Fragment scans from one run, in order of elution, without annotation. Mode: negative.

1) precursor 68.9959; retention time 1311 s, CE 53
55.177=1000

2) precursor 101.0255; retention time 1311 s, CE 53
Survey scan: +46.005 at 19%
57.690=789;58.730=749;69.487=895;70.249=903;84.362=1000

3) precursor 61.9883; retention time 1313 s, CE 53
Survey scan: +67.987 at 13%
61.988=1000

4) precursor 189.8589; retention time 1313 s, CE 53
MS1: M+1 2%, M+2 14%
61.988=1000;143.867=582;161.877=384;189.860=55

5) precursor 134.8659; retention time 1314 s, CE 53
65.015=330;66.010=122;87.011=104;89.025=460;91.988=114;92.026=1000;134.867=839

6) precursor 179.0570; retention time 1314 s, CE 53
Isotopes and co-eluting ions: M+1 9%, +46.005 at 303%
51.411=652;56.624=586;59.014=1000;71.014=733;79.728=666;84.531=653;91.989=860;113.560=722

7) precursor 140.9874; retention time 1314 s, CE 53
61.215=963;64.842=834;88.082=1000;128.702=946

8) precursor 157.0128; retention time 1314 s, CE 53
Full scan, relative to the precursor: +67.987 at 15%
53.006=315;60.945=263;70.095=246;89.025=1000;104.074=312;143.093=281

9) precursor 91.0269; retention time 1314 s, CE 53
54.487=1000;57.905=747;58.304=752

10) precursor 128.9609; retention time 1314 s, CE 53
79.892=134;84.944=1000;96.960=141

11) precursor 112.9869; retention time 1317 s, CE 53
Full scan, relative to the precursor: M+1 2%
68.996=1000;112.987=46

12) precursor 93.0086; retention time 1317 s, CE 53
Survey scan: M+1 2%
51.806=648;65.646=767;67.042=694;76.559=1000

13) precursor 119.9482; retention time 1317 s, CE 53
59.019=41;61.988=1000;88.623=45;91.992=45;113.268=48

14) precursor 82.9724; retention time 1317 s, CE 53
56.431=987;57.633=1000

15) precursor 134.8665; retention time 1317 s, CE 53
65.015=286;66.010=148;89.025=234;92.026=1000;134.867=692

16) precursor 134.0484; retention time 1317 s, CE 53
59.054=154;92.026=199;107.038=422;134.049=1000

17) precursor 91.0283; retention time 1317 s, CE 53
50.861=950;55.686=753;68.356=1000;69.054=763;77.370=939;86.737=814

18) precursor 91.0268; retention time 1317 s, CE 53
51.823=748;56.944=843;82.420=970;86.725=1000

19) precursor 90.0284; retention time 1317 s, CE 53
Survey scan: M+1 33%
77.725=393;77.995=391;90.029=1000

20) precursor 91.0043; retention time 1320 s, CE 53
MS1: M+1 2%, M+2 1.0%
56.580=729;61.772=796;64.446=832;74.568=843;79.746=813;86.962=1000

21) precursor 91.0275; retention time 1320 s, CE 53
80.716=1000

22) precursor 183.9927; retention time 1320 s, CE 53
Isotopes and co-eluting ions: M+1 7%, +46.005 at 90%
57.976=222;68.996=1000;69.999=404;91.990=104;113.991=145

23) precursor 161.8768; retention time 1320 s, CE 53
64.455=293;79.114=248;143.866=1000;161.877=758

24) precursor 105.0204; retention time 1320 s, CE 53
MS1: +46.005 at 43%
59.014=1000;94.025=106

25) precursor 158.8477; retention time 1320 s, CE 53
54.667=300;57.048=273;59.323=285;59.464=266;72.603=254;95.563=296;110.682=295;122.258=328;124.220=294;131.608=299;146.233=335;158.848=1000

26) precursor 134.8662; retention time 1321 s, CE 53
65.015=392;66.010=250;89.025=336;92.026=1000;134.867=946

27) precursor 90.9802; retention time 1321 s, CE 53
61.175=1000;64.066=966

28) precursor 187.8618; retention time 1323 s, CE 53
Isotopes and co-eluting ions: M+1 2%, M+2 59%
61.988=1000;141.869=662;159.880=420;187.862=76

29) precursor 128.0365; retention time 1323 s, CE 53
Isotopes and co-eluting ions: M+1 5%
59.791=129;60.954=111;62.602=139;62.655=111;63.662=130;64.570=114;91.992=283;96.298=139;128.037=1000

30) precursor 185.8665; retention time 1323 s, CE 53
51.292=74;53.660=76;61.988=1000;67.501=84;71.238=81;82.805=70;84.697=89;103.150=84;103.781=78;121.342=94;139.874=653;157.885=397

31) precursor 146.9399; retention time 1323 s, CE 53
61.988=1000

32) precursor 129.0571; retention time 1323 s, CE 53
84.944=1000;85.878=152;91.990=249;111.071=163

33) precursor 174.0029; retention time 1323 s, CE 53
61.988=1000;84.033=52;89.025=65;91.990=185;140.049=59

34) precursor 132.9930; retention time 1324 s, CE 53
68.996=1000;71.014=350;91.993=315;115.006=436

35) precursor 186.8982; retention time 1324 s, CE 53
61.988=1000;63.887=73;104.993=81;122.895=456;125.961=81

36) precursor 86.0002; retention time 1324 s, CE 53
63.050=278;67.415=270;86.000=1000

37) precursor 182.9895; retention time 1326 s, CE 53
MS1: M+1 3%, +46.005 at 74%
68.996=1000;112.987=261

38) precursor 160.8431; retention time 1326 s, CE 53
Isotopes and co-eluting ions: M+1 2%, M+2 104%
57.055=16;73.030=44;91.989=23;129.992=18;160.843=1000

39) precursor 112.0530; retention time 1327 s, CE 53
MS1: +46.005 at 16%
50.929=54;68.995=76;75.017=70;91.990=115;107.930=85;112.053=1000

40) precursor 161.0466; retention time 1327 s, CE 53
59.014=508;71.014=634;73.030=1000;79.941=500;108.915=618

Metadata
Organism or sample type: Mus musculus
Mass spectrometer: Thermo Q Exactive Orbitrap
Study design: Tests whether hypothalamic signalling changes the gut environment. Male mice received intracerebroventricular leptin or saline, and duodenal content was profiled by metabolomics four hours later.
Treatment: vehicle (saline)
Material: duodenum intestinal content
Time: 4 h after injection
This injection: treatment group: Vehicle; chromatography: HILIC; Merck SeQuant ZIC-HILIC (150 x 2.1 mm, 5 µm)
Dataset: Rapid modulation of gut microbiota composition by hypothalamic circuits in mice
